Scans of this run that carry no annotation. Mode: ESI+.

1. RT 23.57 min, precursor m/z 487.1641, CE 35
M/Z  height
325.1350  100
324.3391  73
468.2639  65
469.2777  59
396.3230  25
289.0083  25
270.9659  17
397.2357  17
444.9735  16
406.2032  15
427.3680  10
306.1707  10
470.2355  9
398.1906  8
241.0456  8
306.9889  8
250.2197  8
367.3403  7

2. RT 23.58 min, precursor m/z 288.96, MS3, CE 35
M/Z  height
271.0434  100
211.0664  26
261.1149  24
243.1841  19
228.9441  17
252.9367  15
117.0807  15
173.0541  13
129.0964  12
174.6210  12
223.0732  10
224.2521  10
198.7840  9
215.0246  9
245.1453  6
179.0648  5
127.0690  5
226.9486  5

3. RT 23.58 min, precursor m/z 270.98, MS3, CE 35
M/Z  height
253.0327  100
127.1007  52
96.7717  39
112.3455  33
181.2092  27
140.9457  16
223.2570  15
110.9660  14
205.2050  11
211.0181  9

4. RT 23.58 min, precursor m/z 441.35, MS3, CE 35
M/Z  height
424.3723  100
229.1869  46
328.3115  45
423.4547  35
362.3829  23
342.4186  19
324.1769  18
413.3634  17
389.5586  13
212.1763  13
211.3126  10
257.0615  8
325.3001  7
258.3304  7
166.1732  7
185.0438  7
369.1501  6
395.3294  5

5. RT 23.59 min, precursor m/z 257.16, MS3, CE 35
M/Z  height
142.0192  100
214.1869  15
212.0395  12
157.9102  11
239.1663  9
194.3335  3
240.0990  3

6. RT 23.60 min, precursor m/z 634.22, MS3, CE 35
M/Z  height
472.3212  100
616.3482  41
310.2656  25
598.3193  11
454.1414  10
568.3793  7
292.0892  6
436.2723  5
273.9402  4
406.3298  4
615.7015  3
228.1065  3
550.5291  3
418.3184  2

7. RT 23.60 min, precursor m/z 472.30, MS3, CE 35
M/Z  height
310.2655  100
292.0771  21
454.1338  16
166.0703  12
406.3002  7
334.2613  5
370.1450  4

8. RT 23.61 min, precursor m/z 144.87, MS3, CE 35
M/Z  height
126.9114  100
84.9334  29
108.9975  29
86.7861  16
80.9124  13
98.7995  12
102.5794  12
70.7867  8
96.8528  3
100.8746  3

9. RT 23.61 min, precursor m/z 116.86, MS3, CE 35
M/Z  height
69.0644  100
98.8873  77
70.4737  20
80.9516  16

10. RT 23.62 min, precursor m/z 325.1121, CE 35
M/Z  height
288.9979  100
270.9614  33
288.2794  19
307.0904  13
162.9528  13
252.9957  12
259.0975  11
144.9080  9
268.1938  6
269.2075  5
222.9084  3
216.9692  3
247.0451  3
240.9547  2

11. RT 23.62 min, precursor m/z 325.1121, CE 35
M/Z  height
289.7934  100
272.0615  22
308.1475  15
269.1538  14
163.0896  5
253.9780  5
163.9051  4
126.9626  3
268.0891  3
144.8284  3
145.9254  2
248.1603  2
270.3383  2

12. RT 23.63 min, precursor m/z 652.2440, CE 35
M/Z  height
634.2191  100
472.2842  26
616.2841  12
310.1988  9
490.1682  8

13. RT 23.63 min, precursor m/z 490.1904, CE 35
M/Z  height
473.2126  100
472.1458  19
311.2240  8
455.1832  2

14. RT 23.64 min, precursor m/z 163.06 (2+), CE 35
M/Z  height
144.8514  100
116.9384  71
126.9489  14
134.9604  10
114.8110  7
96.9398  5
106.9073  4
84.8801  3

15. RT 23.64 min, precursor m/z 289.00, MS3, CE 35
M/Z  height
271.1257  100
253.0387  71
240.9868  29
225.2118  20
165.0372  17
223.0325  15
127.0007  12
261.0549  10
243.1570  10
145.0373  9
195.3208  8
202.9510  7
194.1774  7
212.6704  7
129.2073  5
96.8692  5
193.0060  4
179.1366  4

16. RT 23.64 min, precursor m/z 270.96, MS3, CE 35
M/Z  height
241.0634  100
253.1096  68
165.0826  32
181.1182  15
234.9387  11
207.0770  10
145.0562  10
155.3026  9
178.9099  8
147.1153  8
192.8486  8
163.0578  7
114.5817  7
212.9559  7
96.9574  7
189.2182  6
159.0544  6
123.0473  5

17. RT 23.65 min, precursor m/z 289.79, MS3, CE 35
M/Z  height
229.5337  100
191.2158  82
230.1768  67
176.0578  48
163.8653  40

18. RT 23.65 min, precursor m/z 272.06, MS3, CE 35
M/Z  height
242.1625  100
181.9048  91
186.7599  33
236.0356  20
162.2692  19

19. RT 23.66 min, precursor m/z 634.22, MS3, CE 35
M/Z  height
472.2277  100
310.1184  73
616.2939  37
454.3437  15
244.1391  10
568.5051  9
436.3615  7
292.2252  7
598.3736  6
406.0654  5
294.1968  2
580.3715  2

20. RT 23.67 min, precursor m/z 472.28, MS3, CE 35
M/Z  height
310.1781  100
292.1585  15
454.3102  5
436.4289  4
264.3103  2
166.1469  2

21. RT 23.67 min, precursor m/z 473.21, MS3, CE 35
M/Z  height
311.2300  100
310.1747  43
455.1188  42
293.3248  17
292.2762  9
407.3413  8
419.2841  5
166.1364  5
436.8100  4
283.1939  4
437.5381  3
426.7580  3
166.8339  2

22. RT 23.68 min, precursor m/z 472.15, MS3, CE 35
M/Z  height
310.1705  100
454.2571  34
292.2056  21
406.2900  15
436.2812  10
418.2008  4
264.1242  3
166.0975  3
400.1511  2

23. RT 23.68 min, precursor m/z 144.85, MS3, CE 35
M/Z  height
126.9511  100
98.9252  35
84.9881  18
71.0143  14
109.0283  9
115.0452  9
66.2001  7
88.9979  6
87.0089  2
100.9032  2
83.1588  2

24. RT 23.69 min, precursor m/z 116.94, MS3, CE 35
M/Z  height
98.8227  100
70.9644  48
68.9081  36

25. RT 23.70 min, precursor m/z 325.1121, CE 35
M/Z  height
289.0062  100
271.0147  27
258.8858  17
306.9486  17
288.2447  16
162.8128  14
268.1359  10
253.0010  8
144.8795  8
269.2297  8
126.9171  4
247.0509  4
258.0830  3
216.7951  3
222.7762  2

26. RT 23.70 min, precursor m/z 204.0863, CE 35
M/Z  height
167.8911  100
113.9220  57
185.9931  41
137.9073  25
125.9560  25
155.9546  19
143.9301  14
95.8827  13
150.0469  6
144.9675  5
84.0304  3
127.0038  3
96.9892  2

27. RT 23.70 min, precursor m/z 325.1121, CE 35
M/Z  height
289.9743  100
308.1058  72
270.1630  30
269.2058  25
272.0480  23
254.0602  10
289.2096  9
316.9023  6
268.2064  6
259.7207  5
258.8210  5
127.1262  5
198.1853  5
229.9204  4
280.1367  4
281.9510  4
234.1764  4
298.2245  4

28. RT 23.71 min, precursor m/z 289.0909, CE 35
M/Z  height
271.0739  100
253.1050  48
126.9169  30
144.8794  17
222.9230  16
211.0305  12
243.0649  11
229.0071  10
168.9938  9
261.0737  9
279.8542  7
193.1089  7
162.8157  6
186.9904  6
225.1408  5
217.0456  4
185.0964  4
214.9910  4

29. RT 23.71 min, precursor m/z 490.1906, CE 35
M/Z  height
473.2195  100
472.2423  34
311.2157  8
310.1525  5
455.2834  5
454.4071  2

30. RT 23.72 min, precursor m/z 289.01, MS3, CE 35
M/Z  height
252.9370  100
271.0948  68
211.1295  33
127.0465  25
243.1217  22
229.0677  21
189.0096  16
144.8731  15
223.1664  15
241.1467  14
199.0525  12
162.9719  12
157.0891  11
225.1416  10
207.0869  10
128.8746  7
260.9473  6
196.9924  5

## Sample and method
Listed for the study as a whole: food metagenome, blank sample
Acquired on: LTQ-FT (Thermo Fisher Scientific)
This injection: food: Honey; organism: food metagenome
Project: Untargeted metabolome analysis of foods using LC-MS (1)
